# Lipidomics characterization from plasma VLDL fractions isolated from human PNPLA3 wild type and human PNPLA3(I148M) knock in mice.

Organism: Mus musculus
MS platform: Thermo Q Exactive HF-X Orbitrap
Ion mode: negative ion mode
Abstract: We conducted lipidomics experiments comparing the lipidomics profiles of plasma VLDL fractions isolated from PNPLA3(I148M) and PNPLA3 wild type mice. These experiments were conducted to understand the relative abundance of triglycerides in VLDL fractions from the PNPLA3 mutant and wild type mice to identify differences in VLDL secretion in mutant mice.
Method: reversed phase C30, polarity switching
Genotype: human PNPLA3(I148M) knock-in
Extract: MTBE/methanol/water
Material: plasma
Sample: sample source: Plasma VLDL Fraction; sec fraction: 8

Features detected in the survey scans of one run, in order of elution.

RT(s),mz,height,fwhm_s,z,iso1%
1429,656.9490,9.9e4,4,-,-
1429,264.9343,8.9e4,10,-,-
1429,891.8736,8.4e4,12,-,-
1429,439.8888,7.8e4,25,-,-
1430,358.0867,9.4e4,10,-,-
1430,292.0901,9.2e4,13,-,-
1430,494.9706,7.4e4,6,-,-
1430,456.8979,7.2e4,10,-,-
1430,300.9761,7.2e4,20,-,-
1430,255.1100,6.7e4,9,-,-
1430,286.1162,6.5e4,6,-,-
1430,230.0975,1.5e5,19,-,-
1430,344.0907,9.2e4,23,-,-
1430,257.1257,8.2e4,10,-,-
1430,453.1359,6.9e4,11,-,-
1431,484.9549,1.2e5,20,-,-
1431,237.0876,9.1e4,21,-,-
1431,304.1266,8.1e4,10,-,-
1431,492.8557,7.8e4,14,-,-
1432,331.1129,1.2e5,17,-,-
1432,618.8674,6.2e4,15,-,-
1433,551.5417,1.0e5,46,-,-
1433,586.9032,9.6e4,19,-,-
1433,269.1400,8.0e4,9,-,-
1433,205.0519,6.4e4,12,-,-
1434,397.3688,1.5e5,44,-,-
1434,257.9396,1.1e5,15,-,-
1434,1029.8744,7.3e4,9,-,-
1435,375.1641,1.1e5,20,-,-
1435,466.9446,8.8e4,9,-,-
1435,713.6214,8.0e4,3,-,-
1436,696.6585,1.6e5,53,-,-
1437,514.9217,1.1e5,32,-,-
1437,301.5257,9.0e4,18,-,-
1437,202.9178,6.9e4,13,-,-
1437,346.8720,1.0e5,10,-,-
1437,213.0990,9.7e4,14,-,-
1437,279.1209,7.4e4,6,-,-
1437,225.8969,7.3e4,15,-,-
1437,506.8716,6.4e4,6,-,-
1438,221.1542,1.1e5,9,-,-
1438,371.1687,9.4e4,21,-,-
1438,249.2139,9.4e4,4,-,-
1438,737.5829,6.6e4,9,-,-
1439,578.8697,1.2e5,15,-,-
1439,702.5881,9.0e4,5,-,-
1439,494.9703,8.7e4,11,-,-
1439,598.5487,8.1e4,13,-,-
1440,400.1087,9.8e4,17,-,-
1440,249.1168,9.3e4,7,-,-
1440,341.1582,9.2e4,22,-,-
1440,317.0825,7.7e4,8,-,-
1440,508.8939,7.6e4,10,-,-
1441,427.1564,1.0e5,25,-,-
1441,294.9535,8.5e4,24,-,-
1441,468.4509,7.7e4,9,-,-
1441,490.8585,7.5e4,4,-,-
1442,269.1400,1.2e5,11,-,-
1442,356.9799,6.8e4,18,-,-
1442,229.1074,5.5e4,7,-,-
1443,247.7949,9.7e4,12,-,-
1443,276.1037,9.7e4,22,-,-
1443,539.5050,9.1e4,19,-,-
1443,535.9355,8.3e4,11,-,-
1443,231.0482,6.7e4,4,-,-
1444,567.5368,7.5e4,5,-,-
1444,384.0837,7.1e4,7,-,-
1444,713.6213,1.3e5,41,-,-
1444,386.1298,1.0e5,18,-,-
1444,466.9444,8.6e4,11,-,-
1444,482.4661,7.6e4,10,-,-
1444,494.8525,5.6e4,9,-,-
1445,212.9105,1.2e5,6,-,-
1445,506.8725,8.7e4,10,-,-
1445,399.1502,6.5e4,22,-,-
1445,454.4360,6.5e4,6,-,-
1446,427.1564,1.0e5,38,-,-
1447,514.4546,8.4e4,7,-,-
1447,243.1027,8.3e4,8,-,-
1447,440.4191,5.9e4,9,-,-
1448,702.5880,1.3e5,11,-,-
1449,467.9481,1.1e5,17,-,-
1449,594.9636,1.1e5,27,-,-
1449,510.8820,1.1e5,28,-,-
1449,315.0819,1.0e5,6,-,-
1449,852.9650,8.2e4,14,-,-
1449,780.7507,5.6e4,4,-,-
1450,253.0891,9.6e4,32,-,-
1450,625.5770,9.3e4,31,-,-
1450,361.1483,8.4e4,14,-,-
1450,333.9384,8.0e4,11,-,-
1451,344.0910,1.0e5,13,-,-
1451,579.5726,9.6e4,12,-,-
1451,496.4829,7.5e4,12,-,-
1451,201.1131,5.1e4,6,-,-
1451,250.9643,1.0e5,65,-,-
1451,586.9035,9.6e4,10,-,-
1451,593.5888,8.8e4,6,-,-
1451,208.0493,8.5e4,5,-,-
1452,863.8440,9.7e4,14,-,-
1452,472.9360,9.4e4,50,-,-
1452,891.8742,8.1e4,27,-,-
1452,557.5029,8.0e4,14,-,-
1452,737.5817,7.3e4,10,-,-
1453,250.9807,1.3e5,36,-,-
1453,482.4663,1.1e5,6,-,-
1453,304.1266,1.1e5,9,-,-
1453,556.8711,9.0e4,7,-,-
1453,542.8549,8.8e4,33,-,-
1454,367.9070,8.9e4,27,-,-
1454,401.9255,8.4e4,17,-,-
1454,286.1160,7.5e4,18,-,-
1454,325.0340,7.4e4,5,-,-
1456,378.9187,1.2e5,15,-,-
1456,570.8903,1.1e5,22,-,-
1456,486.9520,1.0e5,27,-,-
1456,301.5250,7.2e4,15,-,-
1456,202.9178,7.2e4,5,-,-
1456,854.9619,6.6e4,9,-,-
1457,225.8969,8.7e4,7,-,-
1457,579.5728,8.1e4,9,-,-
1457,624.8598,8.0e4,10,-,-
1458,375.1640,1.1e5,18,-,-
1458,756.9452,9.3e4,32,-,-
1458,249.2190,7.8e4,6,-,-
1458,807.7804,7.5e4,4,-,-
1458,300.1311,6.6e4,10,-,-
1458,224.8736,1.7e5,35,-,-
1459,248.8307,1.0e5,12,-,-
1459,586.8379,9.3e4,20,-,-
1460,572.8878,1.4e5,12,-,-
1460,511.4734,1.2e5,19,-,-
1461,344.0908,9.0e4,19,-,-
1462,458.8950,8.7e4,22,-,-
1462,212.9105,6.8e4,7,-,-
1463,249.0230,9.6e4,11,-,-
1463,247.7953,9.5e4,27,-,-
1463,201.1129,5.4e4,7,-,-
1464,620.8645,1.3e5,33,-,-
1464,361.1484,1.0e5,10,-,-
1464,221.1542,9.1e4,23,-,-
1464,521.9143,6.9e4,8,-,-
1464,472.9359,6.7e4,9,-,-
1465,736.5857,1.4e5,24,1,47
1465,246.1211,8.5e4,12,-,-
1465,430.9734,8.3e4,10,-,-
1466,313.0465,1.1e5,20,-,-
1466,257.1254,9.1e4,28,-,-
1466,331.1128,8.2e4,7,-,-
1466,229.1080,6.3e4,13,-,-
1467,508.8944,7.9e4,6,-,-
1467,229.9374,6.2e4,9,-,-
1468,798.6068,1.3e5,31,-,-
1468,535.9347,8.5e4,10,-,-
1469,482.4659,1.1e5,8,-,-
1469,606.8485,1.1e5,34,-,-
1470,358.0867,1.0e5,31,-,-
1470,752.7204,8.9e4,9,-,-
1470,514.9217,8.1e4,7,-,-
1471,719.5872,9.2e4,8,-,-
1471,539.5053,7.4e4,24,-,-
1471,385.1343,7.0e4,5,-,-
1471,507.8764,6.4e4,10,-,-
1471,504.8765,6.0e4,10,-,-
1472,640.5955,1.8e5,181,-,-
1472,492.8560,9.7e4,7,-,-
1472,269.1401,8.0e4,8,-,-
1472,556.8715,6.5e4,7,-,-
1472,292.0902,1.3e5,43,-,-
1472,248.8271,1.0e5,22,-,-
1472,213.0991,9.6e4,36,-,-
1472,250.1597,9.4e4,17,-,-
1472,286.1160,8.7e4,10,-,-
1472,362.8758,8.6e4,5,-,-
1472,469.9140,8.5e4,7,-,-
1473,838.9485,1.3e5,47,-,-
1473,793.6299,1.3e5,117,-,-
1473,247.0940,1.1e5,75,-,-
1473,243.1026,9.7e4,13,-,-
1473,471.9428,9.6e4,5,-,-
1473,529.4724,9.5e4,17,-,-
1473,840.9482,8.7e4,7,-,-
1473,521.9142,6.9e4,10,-,-
1474,500.9062,1.4e5,14,-,-
1474,724.6906,9.2e4,12,-,-
1474,863.8434,8.9e4,20,-,-
1475,262.9894,9.5e4,11,-,-
1475,341.1583,8.1e4,6,-,-
1475,255.1096,7.8e4,10,-,-
1475,584.9069,6.9e4,13,-,-
1476,243.1173,7.9e4,8,-,-
1476,301.5239,7.4e4,4,-,-
1477,710.6500,8.0e4,21,-,-
1477,714.6243,8.0e4,8,-,-
1477,204.9701,7.5e4,11,-,-
1477,653.6085,7.4e4,8,-,-
1478,248.7304,1.4e5,41,-,-
1478,317.9655,1.1e5,55,-,-
1478,756.9455,1.1e5,10,-,-
1478,314.1089,1.1e5,12,-,-
1478,333.9384,9.7e4,24,-,-
1478,468.4510,9.4e4,15,-,-
1478,426.9853,7.7e4,8,-,-
1479,565.5570,1.1e5,42,-,-
1479,383.3531,8.4e4,10,-,-
1479,719.5869,7.1e4,4,-,-
1480,426.9512,1.1e5,51,-,-
1481,344.0908,8.8e4,9,-,-
1481,466.9444,8.6e4,22,-,-
1482,249.2135,1.0e5,11,-,-
1482,243.0602,1.0e5,31,-,-
1482,315.1423,9.5e4,7,-,-
1482,331.1126,9.5e4,10,-,-
1482,625.5772,9.5e4,4,-,-
1482,440.4194,9.3e4,30,-,-
1482,453.1359,7.4e4,4,-,-
1483,471.4045,1.3e5,37,-,-
1483,702.5880,1.0e5,47,-,-
1483,763.6054,1.0e5,8,-,-
1483,399.9600,1.0e5,74,-,-
1483,508.8931,8.7e4,8,-,-
1483,510.4976,8.0e4,8,-,-
1484,253.0892,1.3e5,7,-,-
1484,586.9029,1.0e5,7,-,-
1484,313.0466,1.0e5,41,-,-
1484,807.7806,9.9e4,30,-,-
1484,399.1499,9.8e4,15,-,-
1484,586.8376,9.7e4,35,-,-
1484,249.0231,8.8e4,10,-,-
1484,482.4666,8.6e4,19,-,-
1484,341.1583,6.5e4,3,-,-
1485,385.9391,1.2e5,29,-,-
1485,506.8720,7.9e4,5,-,-
1486,620.8642,1.1e5,9,-,-
1486,230.0414,9.6e4,42,-,-
1486,358.0867,8.3e4,6,-,-
1486,428.1016,1.3e5,34,-,-
1486,521.9146,1.1e5,19,-,-
1487,439.8887,1.1e5,11,-,-
1487,225.8969,9.1e4,9,-,-
1488,202.9178,1.1e5,24,-,-
1488,713.6211,1.1e5,11,-,-
1488,236.1056,8.3e4,11,-,-
1488,653.6089,7.7e4,14,-,-
1488,494.9711,7.1e4,27,-,-
1488,486.4234,7.0e4,7,-,-
1489,248.9360,1.5e5,10,-,-
1489,514.9216,1.1e5,29,-,-
1489,361.1483,7.3e4,9,-,-
1490,314.1089,1.2e5,17,-,-
1490,384.0838,1.1e5,4,-,-
1490,427.1559,8.0e4,5,-,-
1490,208.0493,7.0e4,17,-,-
1491,250.9643,1.0e5,13,-,-
1491,454.4354,8.5e4,21,-,-
1491,299.1481,7.9e4,6,-,-
1491,315.1426,7.5e4,6,-,-
1492,294.9531,1.2e5,21,-,-
1492,568.8922,1.1e5,10,-,-
1492,249.1182,1.0e5,27,-,-
1492,724.6898,9.9e4,25,-,-
1492,331.1128,9.7e4,12,-,-
1492,385.1349,9.4e4,9,-,-
1493,484.9551,1.6e5,36,-,-
1493,594.9636,1.2e5,43,-,-
1493,572.8876,8.5e4,13,-,-
1493,467.9486,8.0e4,15,-,-
1493,852.9632,7.4e4,7,-,-
1493,510.4980,6.6e4,6,-,-
1493,544.9668,1.2e5,30,-,-
1493,248.8283,1.1e5,35,-,-
1493,250.1598,1.0e5,17,-,-
1493,334.9976,9.0e4,9,-,-
1493,585.5362,7.5e4,13,-,-
1494,285.9676,1.2e5,15,-,-
1494,201.1130,9.2e4,6,-,-
1494,231.0486,8.4e4,6,-,-
1494,620.8651,8.0e4,4,-,-
1495,840.9457,1.4e5,20,-,-
1495,315.0820,1.1e5,10,-,-
1495,247.7952,9.1e4,12,-,-
1495,710.6501,8.9e4,11,-,-
1495,579.5735,8.7e4,10,-,-
1495,371.1686,8.6e4,13,-,-
1495,835.8115,8.2e4,12,-,-
1495,362.8761,7.8e4,10,-,-
1496,457.1671,8.6e4,14,-,-
1496,542.8551,8.4e4,9,-,-
1496,656.9481,7.8e4,6,-,-
1496,506.8717,7.4e4,6,-,-
1497,249.1497,1.0e5,9,-,-
1497,243.1027,1.0e5,9,-,-
1497,510.8823,9.1e4,26,-,-
1497,529.4721,7.8e4,24,-,-
1497,724.8734,7.3e4,9,-,-
1497,400.9099,5.7e4,8,-,-
1499,224.8759,1.6e5,23,-,-
1499,238.9318,1.5e5,39,-,-
1499,762.6023,1.3e5,24,-,-
1499,551.5418,9.7e4,14,-,-
1499,522.9108,7.5e4,9,-,-
1500,500.9066,1.2e5,31,-,-
1500,466.9447,9.7e4,10,-,-
1500,719.5875,1.2e5,17,-,-
1500,253.0891,1.0e5,13,-,-
1500,384.0837,9.1e4,13,-,-
1500,486.4230,8.2e4,8,-,-
1500,327.0928,7.2e4,6,-,-
1501,798.6071,1.4e5,28,-,-
1501,273.1206,1.3e5,38,-,-
1501,257.1255,1.1e5,24,-,-
1501,458.8951,8.9e4,10,-,-
1501,341.1585,8.0e4,11,-,-
1501,394.9755,7.1e4,9,-,-
1502,588.8351,8.6e4,11,-,-
1502,286.1159,7.1e4,19,-,-
1503,315.0822,1.0e5,24,-,-
1503,276.1037,9.5e4,29,-,-
1503,267.0106,7.4e4,7,-,-
1503,426.9852,7.2e4,8,-,-
1504,292.0903,1.0e5,28,-,-
1504,625.5771,9.4e4,30,-,-
1504,482.4665,8.0e4,18,-,-
1505,294.1794,1.2e5,23,-,-
1505,539.5053,9.7e4,17,-,-
1505,710.6498,9.3e4,10,-,-
1505,300.1318,7.8e4,11,-,-
1505,229.1312,7.0e4,11,-,-
1506,262.0751,1.4e5,18,-,-
1506,852.9649,9.1e4,10,-,-
1506,301.5256,6.9e4,15,-,-
1506,506.8733,6.2e4,4,-,-
1507,310.9311,1.2e5,60,-,-
1507,586.9036,8.6e4,7,-,-
1507,248.8295,1.0e5,25,-,-
1507,250.9644,1.0e5,11,-,-
1507,542.4863,1.0e5,12,-,-
1507,468.4509,8.6e4,27,-,-
1507,221.1543,8.4e4,8,-,-
1507,471.1469,6.8e4,10,-,-
1508,317.0967,1.6e5,71,-,-
1508,311.1691,1.5e5,49,-,-
1508,511.4736,1.1e5,35,-,-
1508,570.8902,1.0e5,39,-,-
1508,440.4192,8.4e4,4,-,-
1509,756.9450,1.0e5,31,-,-
1509,426.9512,9.8e4,8,-,-
1509,727.6005,8.2e4,10,-,-
1509,584.8408,7.4e4,7,-,-
1509,204.9701,5.3e4,13,-,-
1510,572.8874,1.1e5,11,-,-
1510,243.0603,9.8e4,27,-,-
1510,578.8696,9.6e4,15,-,-
1510,315.1426,8.5e4,4,-,-
1510,213.0991,8.2e4,18,-,-
1510,225.8969,8.1e4,7,-,-
1510,736.5858,7.9e4,5,-,-
1510,535.9357,7.3e4,14,-,-
1511,229.1076,7.6e4,7,-,-
1511,780.7503,6.3e4,5,-,-
1512,269.1399,1.3e5,34,-,-
1512,262.9895,1.1e5,15,-,-
1512,314.1090,9.9e4,18,-,-
1512,891.8740,9.8e4,10,-,-
1512,236.1056,9.4e4,11,-,-
1512,521.9151,9.0e4,8,-,-
1512,255.1098,8.4e4,12,-,-
1513,249.0095,1.8e5,7,-,-
1514,835.8134,8.6e4,6,-,-
1514,250.1599,7.2e4,15,-,-
1514,551.5422,7.2e4,6,-,-
1514,224.8726,1.9e5,22,-,-
1514,248.7298,1.3e5,12,-,-
1514,620.8644,8.5e4,6,-,-
1515,264.9343,1.2e5,7,-,-
1515,394.9770,8.5e4,9,-,-
1515,840.9461,8.2e4,13,-,-
1515,385.1342,8.0e4,10,-,-
1516,301.5270,6.8e4,21,-,-
1516,427.1062,6.3e4,6,-,-
1517,584.9065,7.3e4,7,-,-
1517,375.0981,6.9e4,6,-,-
1518,467.9480,1.0e5,9,-,-
1518,485.1620,7.8e4,6,-,-
1518,586.9037,7.1e4,5,-,-
1519,200.9191,1.2e5,12,-,-
1519,273.1207,1.1e5,15,-,-
1519,219.1094,9.2e4,8,-,-
1519,399.9601,8.5e4,11,-,-
1519,231.0485,7.6e4,5,-,-
1519,205.0521,5.4e4,4,-,-
1520,253.0889,1.6e5,6,-,-
1520,278.1109,1.6e5,21,-,-
1520,425.1409,1.2e5,12,-,-
1520,361.1482,1.1e5,11,-,-
1520,275.1368,1.1e5,8,-,-
1520,245.1255,1.1e5,5,-,-
1520,229.1307,1.0e5,7,-,-
1520,300.1315,1.0e5,7,-,-
1520,243.1173,7.7e4,9,-,-
